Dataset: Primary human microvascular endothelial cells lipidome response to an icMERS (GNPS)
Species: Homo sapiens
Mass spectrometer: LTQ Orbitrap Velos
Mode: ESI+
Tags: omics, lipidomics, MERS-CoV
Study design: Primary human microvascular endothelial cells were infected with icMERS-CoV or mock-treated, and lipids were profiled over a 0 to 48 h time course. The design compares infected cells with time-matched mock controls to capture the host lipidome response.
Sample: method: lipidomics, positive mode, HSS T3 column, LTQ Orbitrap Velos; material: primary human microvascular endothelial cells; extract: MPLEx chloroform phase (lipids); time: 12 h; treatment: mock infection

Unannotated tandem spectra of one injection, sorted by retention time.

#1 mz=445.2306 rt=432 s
m/z | Abund
---: | ---:
185.2376 | 199
195.1265 | 201
237.1220 | 159
239.1918 | 336
295.2286 | 163
371.3760 | 151
382.1028 | 215
385.2725 | 297
387.3362 | 342
400.3796 | 188
413.2921 | 265
427.3356 | 999
428.4294 | 460
429.2403 | 687

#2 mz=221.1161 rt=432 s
m/z | Abund
---: | ---:
99.0434 | 18
135.0798 | 11
137.0592 | 39
149.0591 | 61
151.0745 | 12
151.1111 | 12
161.0952 | 12
165.0538 | 276
175.1108 | 28
179.1058 | 160
193.0851 | 59
193.1214 | 79
203.1058 | 61
221.1163 | 999

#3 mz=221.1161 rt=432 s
m/z | Abund
---: | ---:
99.0658 | 100
149.1638 | 111
161.1804 | 52
163.0778 | 78
165.1069 | 999
179.1212 | 101
193.2076 | 81
203.1555 | 653

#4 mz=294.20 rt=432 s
m/z | Abund
---: | ---:
221.1378 | 818
276.3097 | 205
277.1923 | 999

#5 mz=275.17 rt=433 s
m/z | Abund
---: | ---:
149.1348 | 183
153.0588 | 263
169.1413 | 62
191.1300 | 101
201.1775 | 70
215.1166 | 111
217.1875 | 124
219.1143 | 999
229.1400 | 261
233.1548 | 137
239.1635 | 79
247.2362 | 170
257.1858 | 983
258.2537 | 71

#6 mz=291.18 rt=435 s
m/z | Abund
---: | ---:
149.0480 | 108
163.1628 | 88
169.1056 | 148
179.0808 | 128
209.1407 | 113
217.2649 | 80
221.1520 | 254
231.1975 | 111
233.1857 | 131
235.1204 | 419
245.1338 | 142
273.2007 | 999
274.1725 | 76
291.1827 | 171

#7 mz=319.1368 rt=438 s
m/z | Abund
---: | ---:
213.0911 | 36
249.1151 | 90
251.1510 | 34
261.2775 | 32
273.0499 | 999
277.1744 | 67
301.1383 | 205

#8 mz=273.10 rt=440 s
m/z | Abund
---: | ---:
203.1015 | 131
213.0741 | 999
215.1162 | 47
217.1807 | 50
231.2382 | 43
245.2769 | 63
255.2020 | 275
256.1932 | 38

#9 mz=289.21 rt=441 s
m/z | Abund
---: | ---:
149.0862 | 75
163.1319 | 62
167.2112 | 81
215.1565 | 45
219.1287 | 45
229.2552 | 67
231.1832 | 78
233.2523 | 87
243.1826 | 124
245.2206 | 41
247.2155 | 37
253.2663 | 77
261.1904 | 112
271.2353 | 999

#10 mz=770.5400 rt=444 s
m/z | Abund
---: | ---:
171.2233 | 208
379.3740 | 318
393.4113 | 224
394.3116 | 471
395.3411 | 830
570.3949 | 226
629.6014 | 217
652.4521 | 200
735.5721 | 464
740.2795 | 751
741.1306 | 313
752.5206 | 925
753.6084 | 999
762.1422 | 394

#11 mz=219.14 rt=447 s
m/z | Abund
---: | ---:
57.0407 | 84
107.1274 | 57
121.1264 | 66
133.0838 | 41
135.1516 | 200
145.1805 | 48
149.0984 | 332
159.2095 | 102
163.1768 | 225
173.1342 | 127
177.1693 | 235
191.1469 | 254
192.1850 | 208
201.1802 | 999

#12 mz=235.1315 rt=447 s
m/z | Abund
---: | ---:
95.0484 | 46
113.0590 | 999
135.0799 | 37
149.0591 | 61
167.0696 | 57
179.0695 | 32
189.1267 | 63
217.1214 | 136
235.1320 | 231

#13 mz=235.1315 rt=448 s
m/z | Abund
---: | ---:
113.0568 | 999
135.0717 | 61
165.0234 | 33
167.0714 | 139
179.2006 | 47
189.0965 | 41
217.1296 | 268

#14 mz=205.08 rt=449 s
m/z | Abund
---: | ---:
109.1436 | 174
119.0764 | 30
121.1063 | 121
135.0667 | 269
137.1153 | 161
149.0452 | 999
158.9713 | 69
177.1694 | 187
187.1969 | 437

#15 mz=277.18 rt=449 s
m/z | Abund
---: | ---:
137.0876 | 66
149.0853 | 136
155.1101 | 236
165.1183 | 69
193.1099 | 66
203.1092 | 80
217.2234 | 73
219.1451 | 84
221.1001 | 772
231.2566 | 67
235.1739 | 54
249.2064 | 78
259.1737 | 999
277.1767 | 132

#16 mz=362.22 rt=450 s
m/z | Abund
---: | ---:
97.1350 | 159
99.0697 | 244
113.1235 | 150
123.1447 | 80
157.1296 | 97
247.2106 | 92
279.2420 | 86
292.3113 | 209
302.2450 | 115
304.2629 | 81
306.2776 | 85
316.3010 | 115
344.2508 | 553
345.1778 | 999

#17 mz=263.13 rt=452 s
m/z | Abund
---: | ---:
113.0734 | 75
123.0974 | 79
141.1064 | 275
149.0832 | 357
175.1500 | 66
177.0975 | 100
189.1096 | 103
201.2502 | 43
203.1487 | 52
205.1776 | 48
217.1626 | 169
221.1756 | 49
235.1366 | 143
245.1975 | 999

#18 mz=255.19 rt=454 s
m/z | Abund
---: | ---:
113.0349 | 69
154.1096 | 45
191.1608 | 62
195.1284 | 120
209.1508 | 52
219.1852 | 103
227.1426 | 30
237.2029 | 999
237.8780 | 40

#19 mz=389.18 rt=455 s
m/z | Abund
---: | ---:
105.0944 | 999
106.0894 | 638
107.0870 | 152
126.9970 | 140
128.0284 | 76
129.0408 | 65
264.1363 | 82
265.1236 | 166
267.1517 | 85
281.1109 | 63
282.1400 | 247
283.1180 | 445
333.2475 | 108
371.2868 | 212

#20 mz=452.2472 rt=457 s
m/z | Abund
---: | ---:
99.0971 | 383
111.1111 | 156
113.1305 | 547
123.1342 | 197
322.2060 | 180
381.4018 | 256
382.3329 | 202
392.3369 | 180
394.4066 | 315
407.2743 | 297
418.2133 | 283
433.4852 | 194
434.3279 | 999
435.3723 | 851

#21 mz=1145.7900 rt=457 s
m/z | Abund
---: | ---:
239.1782 | 224
482.2726 | 530
619.3978 | 464
648.4344 | 507
719.3545 | 570
843.7635 | 210
897.4501 | 379
1039.2277 | 178
1072.7227 | 866
1085.3824 | 852
1087.6229 | 712
1109.6794 | 245
1127.5402 | 490
1128.7603 | 999

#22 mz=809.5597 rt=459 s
m/z | Abund
---: | ---:
416.3436 | 238
434.2772 | 999
623.9590 | 222
649.6318 | 220
679.6542 | 228
749.8240 | 343
751.6534 | 589
775.4418 | 292
777.6105 | 365
779.8903 | 629
791.6957 | 747
792.6359 | 845
793.7163 | 864
800.7073 | 281

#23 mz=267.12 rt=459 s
m/z | Abund
---: | ---:
99.0198 | 88
105.0407 | 69
121.0549 | 190
129.1078 | 48
147.1677 | 57
154.9999 | 199
169.0640 | 46
209.1756 | 54
211.1066 | 999
225.1730 | 34
231.1686 | 115
249.1296 | 352

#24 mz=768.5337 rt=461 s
m/z | Abund
---: | ---:
339.2436 | 112
376.2868 | 200
377.2623 | 107
392.4315 | 299
393.3629 | 654
394.4832 | 999
409.4571 | 159
465.3803 | 198
468.3580 | 150
733.4461 | 94
734.4875 | 131
751.1350 | 87
751.8419 | 193
752.6904 | 327

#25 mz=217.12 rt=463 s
m/z | Abund
---: | ---:
119.1074 | 68
133.1269 | 108
135.0745 | 193
147.1319 | 132
149.0799 | 280
155.0403 | 145
157.1694 | 71
159.1272 | 179
161.1830 | 349
173.0554 | 538
175.1361 | 553
176.0902 | 103
189.1638 | 999
199.1165 | 910

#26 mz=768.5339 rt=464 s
m/z | Abund
---: | ---:
376.3851 | 380
392.2371 | 544
393.4178 | 999
736.3201 | 66
750.7109 | 97
751.5082 | 401
760.0381 | 98

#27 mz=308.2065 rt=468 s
m/z | Abund
---: | ---:
109.1143 | 75
181.1620 | 82
195.1388 | 133
207.1204 | 87
208.1525 | 80
221.0785 | 489
225.1017 | 72
249.1784 | 86
251.1593 | 115
253.1252 | 777
263.2282 | 130
273.1948 | 150
277.1264 | 481
291.1956 | 999

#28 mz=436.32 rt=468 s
m/z | Abund
---: | ---:
106.0003 | 57
145.0156 | 51
157.0199 | 46
182.8904 | 46
237.1058 | 49
246.8779 | 51
255.9171 | 46
295.1839 | 112
296.1889 | 63
310.3625 | 45
352.1895 | 88
376.2573 | 223
377.2610 | 999
378.2637 | 128

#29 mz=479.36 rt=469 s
m/z | Abund
---: | ---:
102.1270 | 999
103.1303 | 394
104.1336 | 37
392.2520 | 158
423.1300 | 64

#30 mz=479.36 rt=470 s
m/z | Abund
---: | ---:
102.1416 | 173
103.1370 | 88
377.3102 | 37
391.3883 | 30
392.3118 | 999
419.3564 | 48
421.4086 | 57
423.2950 | 111
433.4462 | 30
461.3672 | 174
462.3986 | 71
470.6823 | 30
479.3609 | 149

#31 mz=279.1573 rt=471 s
m/z | Abund
---: | ---:
149.0226 | 999

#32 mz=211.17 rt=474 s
m/z | Abund
---: | ---:
95.1141 | 97
97.0916 | 128
109.1174 | 202
111.1461 | 94
123.1336 | 204
127.0345 | 140
137.0624 | 121
141.0287 | 198
147.0873 | 133
151.0891 | 109
155.0547 | 164
165.1562 | 999
175.1212 | 124
193.1443 | 805

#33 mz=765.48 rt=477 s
m/z | Abund
---: | ---:
376.3008 | 90
389.3184 | 71
390.2762 | 999
580.6615 | 397
660.5212 | 43
663.5064 | 85
667.6864 | 57
689.2262 | 40
705.4546 | 54
735.9506 | 223
747.5447 | 410
748.5416 | 156
756.9827 | 195
757.7573 | 44

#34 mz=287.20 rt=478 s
m/z | Abund
---: | ---:
149.0697 | 115
165.0404 | 56
213.1375 | 73
217.2188 | 67
227.1876 | 146
229.2760 | 93
231.1741 | 181
241.2679 | 160
243.2850 | 75
245.1711 | 161
251.2095 | 63
259.2114 | 178
269.1963 | 999
270.1750 | 61

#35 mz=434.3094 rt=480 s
m/z | Abund
---: | ---:
334.7657 | 31
350.3926 | 40
371.2493 | 32
374.3589 | 38
376.2469 | 999
384.7581 | 31
389.2202 | 57
416.3006 | 223
417.2551 | 107

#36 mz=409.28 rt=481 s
m/z | Abund
---: | ---:
123.1640 | 89
210.2439 | 126
277.2805 | 77
309.2640 | 70
321.3485 | 66
335.3298 | 102
336.3366 | 74
349.2327 | 172
351.3490 | 117
363.3382 | 73
373.3665 | 83
391.2676 | 999
392.3259 | 327
394.3668 | 69

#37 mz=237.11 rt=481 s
m/z | Abund
---: | ---:
119.0486 | 47
137.0592 | 62
149.0592 | 61
167.0697 | 33
181.0488 | 201
191.0696 | 48
193.0852 | 224
209.0799 | 999
219.1007 | 51
219.1375 | 37
237.1113 | 538

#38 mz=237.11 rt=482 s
m/z | Abund
---: | ---:
121.0651 | 367
137.1434 | 49
149.0889 | 126
163.1418 | 62
165.0953 | 51
167.0956 | 63
177.1490 | 78
179.1282 | 127
181.0552 | 60
191.1543 | 64
193.0538 | 459
209.0510 | 777
218.1734 | 63
219.1271 | 999

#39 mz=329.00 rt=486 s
m/z | Abund
---: | ---:
174.9785 | 104
176.9883 | 60
251.0271 | 488
252.9536 | 999
310.2555 | 34
311.1802 | 34

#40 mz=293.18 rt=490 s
m/z | Abund
---: | ---:
109.1415 | 143
127.0822 | 103
165.2095 | 58
191.1252 | 63
209.1066 | 952
210.1657 | 314
219.2208 | 62
233.2394 | 67
235.1483 | 95
237.1127 | 85
247.2475 | 101
257.2360 | 163
265.3150 | 58
275.1767 | 999

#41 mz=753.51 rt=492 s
m/z | Abund
---: | ---:
376.3101 | 627
377.2912 | 999
378.2605 | 598
735.5536 | 124
736.5435 | 748

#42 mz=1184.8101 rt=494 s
m/z | Abund
---: | ---:
613.5153 | 196
753.6434 | 92
769.7544 | 132
856.1091 | 136
1005.4862 | 140
1028.7856 | 149
1097.8203 | 123
1113.7413 | 394
1139.9081 | 185
1150.7042 | 114
1161.8173 | 194
1166.8037 | 99
1167.8925 | 999
1184.8029 | 393

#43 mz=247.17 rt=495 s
m/z | Abund
---: | ---:
125.1128 | 82
135.1001 | 81
149.0853 | 140
163.1730 | 68
173.1846 | 70
175.2007 | 70
177.1415 | 358
187.1693 | 83
189.2035 | 180
191.1338 | 800
201.1700 | 282
203.1678 | 115
219.2411 | 218
229.1769 | 999

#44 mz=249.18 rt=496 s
m/z | Abund
---: | ---:
127.0647 | 298
135.0785 | 116
149.0782 | 129
161.1223 | 73
173.1195 | 65
175.0974 | 172
179.1143 | 111
189.1310 | 74
191.1586 | 126
193.1095 | 123
203.1202 | 95
207.1175 | 53
221.2043 | 61
231.1620 | 999

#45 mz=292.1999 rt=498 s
m/z | Abund
---: | ---:
131.1194 | 41
149.1269 | 27
150.1423 | 12
209.1926 | 404
210.1994 | 120
218.1861 | 21
219.1500 | 49
236.1934 | 28
273.7013 | 27
274.3286 | 124
275.1862 | 141
292.1973 | 999

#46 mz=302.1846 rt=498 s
m/z | Abund
---: | ---:
218.1281 | 110
219.1122 | 32
260.1512 | 38
275.1744 | 999
302.1849 | 810

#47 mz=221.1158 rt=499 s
m/z | Abund
---: | ---:
135.0800 | 12
137.0592 | 43
147.0799 | 28
151.0748 | 31
151.1109 | 11
161.0955 | 13
165.0539 | 301
165.0906 | 27
175.1111 | 26
179.1059 | 185
193.1216 | 86
203.1060 | 22
203.1421 | 20
221.1165 | 999

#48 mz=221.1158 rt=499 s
m/z | Abund
---: | ---:
99.0884 | 30
163.0858 | 40
165.0657 | 999
179.1229 | 71
193.1359 | 83
203.1192 | 378

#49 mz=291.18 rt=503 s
m/z | Abund
---: | ---:
123.1335 | 65
149.0826 | 189
163.1705 | 92
169.1530 | 209
179.0950 | 130
209.1422 | 163
221.1954 | 339
231.1980 | 147
233.2250 | 78
235.1916 | 571
245.1516 | 128
263.2916 | 95
273.2068 | 999
274.2036 | 120

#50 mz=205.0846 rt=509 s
m/z | Abund
---: | ---:
109.0858 | 53
121.1239 | 67
123.0278 | 51
145.1125 | 38
149.0856 | 999
161.1194 | 48
163.1680 | 112
177.1161 | 119
187.1977 | 192

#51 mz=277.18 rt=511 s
m/z | Abund
---: | ---:
137.1371 | 76
149.1202 | 95
155.1118 | 238
165.1274 | 82
193.1127 | 62
203.1709 | 59
217.1873 | 48
219.1591 | 77
221.1514 | 847
231.1895 | 50
233.2651 | 31
241.2967 | 33
249.1640 | 54
259.1932 | 999

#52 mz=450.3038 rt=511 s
m/z | Abund
---: | ---:
97.0641 | 44
107.0612 | 35
125.8414 | 35
135.0799 | 142
207.1111 | 52
209.1162 | 160
238.7533 | 36
265.1818 | 42
308.1954 | 999
336.3710 | 36
374.2411 | 370
376.2575 | 40
377.2592 | 151
392.2520 | 392

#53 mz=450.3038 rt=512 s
m/z | Abund
---: | ---:
376.2254 | 82
377.3661 | 83
392.2157 | 999
405.2815 | 57
415.3267 | 35
431.4580 | 43
432.3376 | 183
433.2597 | 256

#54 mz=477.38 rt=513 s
m/z | Abund
---: | ---:
102.1289 | 999
209.1028 | 193
250.1580 | 41
364.2979 | 126
365.3484 | 107
376.2007 | 116
390.3595 | 113
419.3253 | 73
421.3557 | 62
439.5130 | 105
441.2567 | 47
445.2421 | 44
459.3788 | 244
460.3462 | 301

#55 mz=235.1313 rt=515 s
m/z | Abund
---: | ---:
95.0483 | 78
113.0589 | 83
123.0797 | 47
135.0797 | 42
149.0590 | 232
151.0746 | 65
161.0954 | 54
165.0902 | 57
175.1107 | 41
179.0693 | 375
189.0901 | 77
189.1265 | 309
217.1212 | 999
235.1318 | 595

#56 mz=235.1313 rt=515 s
m/z | Abund
---: | ---:
113.0848 | 42
135.0996 | 38
149.0669 | 60
151.1621 | 45
165.1133 | 79
179.0859 | 272
189.1529 | 102
193.1708 | 31
217.1583 | 999

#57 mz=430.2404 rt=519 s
m/z | Abund
---: | ---:
123.0785 | 46
216.1031 | 999
217.1593 | 36
298.1862 | 82
367.3052 | 39
385.1240 | 51
412.2590 | 81
413.2202 | 221
421.3900 | 135

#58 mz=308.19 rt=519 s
m/z | Abund
---: | ---:
102.0906 | 53
207.1118 | 999
224.1384 | 614
225.1225 | 33
290.1854 | 67
291.1695 | 40

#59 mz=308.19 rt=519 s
m/z | Abund
---: | ---:
207.1085 | 999
224.1214 | 404
225.1447 | 118
272.2395 | 47
290.2480 | 285
291.1685 | 191

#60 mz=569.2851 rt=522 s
m/z | Abund
---: | ---:
135.0596 | 381
173.1799 | 85
265.1806 | 258
283.1311 | 108
285.1582 | 820
325.1884 | 999
327.1872 | 456
457.2505 | 125
475.3052 | 56
511.3545 | 51
551.4892 | 169
552.3966 | 158
560.1510 | 47
560.9633 | 81

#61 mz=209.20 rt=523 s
m/z | Abund
---: | ---:
109.1494 | 59
121.1243 | 82
123.1173 | 114
135.1447 | 140
139.1678 | 94
149.0372 | 434
151.1509 | 81
153.1098 | 187
163.2082 | 113
165.1671 | 120
167.0500 | 309
173.1987 | 42
181.2012 | 82
191.0903 | 999

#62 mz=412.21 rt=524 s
m/z | Abund
---: | ---:
311.2637 | 211
329.1617 | 79
338.2764 | 148
349.3417 | 107
352.2953 | 132
355.3731 | 85
356.2861 | 284
366.2622 | 92
367.3325 | 302
377.3383 | 229
380.3065 | 96
393.2664 | 175
394.2643 | 785
395.3268 | 999

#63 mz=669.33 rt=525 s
m/z | Abund
---: | ---:
100.1030 | 496
133.0863 | 450
165.2035 | 400
193.2022 | 414
198.1773 | 503
231.9440 | 441
269.2516 | 426
282.0746 | 353
282.0923 | 413
295.2990 | 512
340.0012 | 999
447.9554 | 424
613.2365 | 783
626.5805 | 452

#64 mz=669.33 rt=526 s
m/z | Abund
---: | ---:
277.2113 | 104
295.2957 | 317
339.9235 | 259
409.1737 | 101
609.3039 | 162
611.3964 | 180
613.3506 | 355
623.4331 | 112
633.5026 | 122
634.5513 | 131
639.5540 | 117
651.3314 | 367
652.3995 | 999
660.9708 | 129

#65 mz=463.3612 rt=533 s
m/z | Abund
---: | ---:
376.2409 | 999
387.2498 | 38
403.2312 | 58
405.2372 | 90
407.0788 | 144
417.2173 | 42
418.3261 | 87
427.3392 | 32
445.2314 | 397
446.2252 | 334

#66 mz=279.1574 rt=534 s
m/z | Abund
---: | ---:
149.0127 | 216
205.0258 | 999
261.1889 | 150

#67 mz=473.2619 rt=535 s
m/z | Abund
---: | ---:
283.1957 | 51
359.3523 | 47
360.3140 | 110
361.2808 | 117
372.2875 | 48
387.2505 | 45
408.6910 | 89
415.3393 | 50
417.2488 | 160
427.3201 | 118
428.3127 | 101
455.3557 | 199
456.2865 | 139
464.8463 | 999

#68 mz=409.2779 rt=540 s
m/z | Abund
---: | ---:
255.2330 | 65
279.2609 | 71
307.0617 | 65
309.1053 | 114
321.2764 | 94
327.1506 | 205
336.2198 | 179
349.2500 | 155
351.3900 | 128
373.3353 | 107
374.3195 | 88
391.2907 | 811
392.2669 | 999
394.3025 | 236

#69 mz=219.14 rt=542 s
m/z | Abund
---: | ---:
109.1273 | 73
121.1144 | 56
123.1622 | 71
135.1261 | 272
145.0801 | 98
149.1303 | 473
159.0889 | 87
163.1953 | 289
173.2003 | 78
175.2267 | 100
177.2252 | 196
191.1635 | 225
201.1165 | 999
202.1916 | 49

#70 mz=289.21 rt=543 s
m/z | Abund
---: | ---:
85.1189 | 41
149.1038 | 57
163.1697 | 44
167.1034 | 70
201.2037 | 39
215.1442 | 57
229.1495 | 95
231.1980 | 67
233.1854 | 92
243.2254 | 171
247.1776 | 53
253.2221 | 86
261.1988 | 75
271.2220 | 999

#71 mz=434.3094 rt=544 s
m/z | Abund
---: | ---:
209.2364 | 77
210.2465 | 97
334.7385 | 426
350.3061 | 139
371.1843 | 106
376.1341 | 223
389.2197 | 122
392.3188 | 81
398.3293 | 68
399.3262 | 71
416.3614 | 999
417.2612 | 389
425.6648 | 80
434.3148 | 296

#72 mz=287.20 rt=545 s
m/z | Abund
---: | ---:
149.1628 | 79
163.1226 | 72
213.1795 | 65
215.1928 | 66
227.1870 | 130
229.1169 | 90
231.0730 | 143
241.2523 | 140
243.2285 | 75
245.2086 | 127
251.2234 | 61
259.2422 | 188
269.1996 | 999
270.2770 | 87

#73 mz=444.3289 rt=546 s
m/z | Abund
---: | ---:
121.0641 | 359
133.0852 | 546
147.0797 | 59
165.0902 | 516
177.1113 | 95
209.1162 | 256
227.1268 | 70
233.1889 | 170
271.1523 | 72
277.2148 | 304
315.1786 | 999
427.3032 | 107

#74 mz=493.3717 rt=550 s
m/z | Abund
---: | ---:
102.1270 | 999

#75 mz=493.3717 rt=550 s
m/z | Abund
---: | ---:
375.2422 | 40
381.2666 | 67
392.2449 | 999
393.2767 | 38
415.1217 | 53
433.3665 | 82
435.4540 | 107
447.3174 | 50
448.3012 | 164
461.3003 | 47
475.3857 | 505
476.2825 | 249
484.3333 | 55
484.9857 | 135

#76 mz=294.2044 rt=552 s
m/z | Abund
---: | ---:
123.0701 | 67
137.1565 | 46
149.1082 | 189
167.1949 | 42
177.1115 | 46
179.2151 | 42
221.1188 | 244
222.1285 | 499
237.1725 | 73
239.1125 | 70
249.1725 | 49
259.1810 | 160
277.2036 | 999
278.1514 | 857

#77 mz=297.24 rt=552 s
m/z | Abund
---: | ---:
99.0910 | 205
109.1005 | 176
123.1162 | 131
140.1428 | 230
147.0797 | 74
149.1318 | 122
151.1474 | 65
175.0746 | 195
233.2255 | 146
243.2098 | 63
251.2359 | 152
261.2202 | 156
279.2305 | 999
297.2388 | 168

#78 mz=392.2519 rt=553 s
m/z | Abund
---: | ---:
207.1121 | 58
308.1954 | 999
374.2421 | 403
392.2526 | 206

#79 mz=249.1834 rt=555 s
m/z | Abund
---: | ---:
109.1006 | 66
135.0798 | 239
149.0955 | 97
151.0747 | 136
161.0954 | 39
163.1110 | 50
175.1110 | 185
179.1059 | 70
189.1268 | 44
193.1215 | 128
203.1422 | 45
231.1371 | 62
231.1734 | 95
249.1838 | 999

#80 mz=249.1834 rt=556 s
m/z | Abund
---: | ---:
109.1329 | 85
127.1462 | 41
135.0750 | 229
149.0835 | 109
151.0669 | 44
163.1278 | 50
165.1096 | 41
175.1285 | 288
176.1336 | 43
179.2173 | 107
191.2255 | 57
193.1106 | 270
203.2136 | 65
231.1938 | 999

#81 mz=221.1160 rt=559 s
m/z | Abund
---: | ---:
135.0800 | 9
137.0592 | 43
147.0800 | 19
151.0747 | 27
151.1109 | 9
161.0955 | 15
165.0539 | 279
165.0909 | 17
175.1111 | 28
179.1059 | 164
193.1215 | 87
203.1059 | 22
203.1420 | 23
221.1164 | 999

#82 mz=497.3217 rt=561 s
m/z | Abund
---: | ---:
365.3095 | 120
410.3376 | 999
423.3418 | 127
437.4027 | 262
438.8491 | 150
439.4676 | 262
452.3404 | 184
461.3896 | 110
465.4173 | 142
467.2444 | 214
479.3672 | 711
480.4118 | 469
488.2064 | 128
489.1066 | 128

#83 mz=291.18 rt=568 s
m/z | Abund
---: | ---:
149.0820 | 130
151.1801 | 80
169.1151 | 199
179.0485 | 133
207.1978 | 67
217.1721 | 66
221.0958 | 270
235.0692 | 590
245.2105 | 102
249.2155 | 72
255.1784 | 65
273.1571 | 999
273.9782 | 66
291.1802 | 130

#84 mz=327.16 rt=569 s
m/z | Abund
---: | ---:
121.0277 | 48
149.0591 | 525
177.0539 | 105
177.0901 | 35
205.0850 | 999
281.1158 | 42
309.1470 | 458

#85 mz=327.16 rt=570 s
m/z | Abund
---: | ---:
149.0567 | 420
205.0708 | 999
250.9756 | 40
309.1713 | 558

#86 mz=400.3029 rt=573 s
m/z | Abund
---: | ---:
199.1938 | 32
299.1869 | 119
300.1983 | 231
383.3271 | 999

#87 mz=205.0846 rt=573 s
m/z | Abund
---: | ---:
107.0847 | 70
121.1006 | 150
135.0798 | 163
135.1160 | 182
149.0590 | 344
149.0960 | 82
149.1318 | 177
159.0796 | 102
163.1109 | 80
177.0537 | 256
177.0901 | 239
177.1268 | 203
187.1108 | 95
205.0855 | 999

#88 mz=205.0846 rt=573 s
m/z | Abund
---: | ---:
95.1184 | 66
109.1353 | 78
135.1197 | 180
149.0065 | 999
159.1405 | 32
161.1749 | 58
177.1564 | 99
187.1509 | 206

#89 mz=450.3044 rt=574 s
m/z | Abund
---: | ---:
387.1691 | 33
392.2289 | 999
405.2431 | 115
432.3050 | 124
433.2643 | 89

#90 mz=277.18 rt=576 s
m/z | Abund
---: | ---:
109.1006 | 20
149.0591 | 42
155.1060 | 84
165.0538 | 83
165.0903 | 42
193.0487 | 80
193.1214 | 25
219.1370 | 24
221.1162 | 590
233.1888 | 23
259.1679 | 47
277.1783 | 999

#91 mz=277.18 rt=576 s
m/z | Abund
---: | ---:
149.0784 | 75
151.1273 | 33
155.0772 | 320
165.0511 | 117
193.0573 | 167
203.1818 | 43
219.1335 | 80
221.0490 | 999
231.1700 | 65
233.2044 | 57
235.1479 | 32
249.1505 | 68
259.1757 | 425
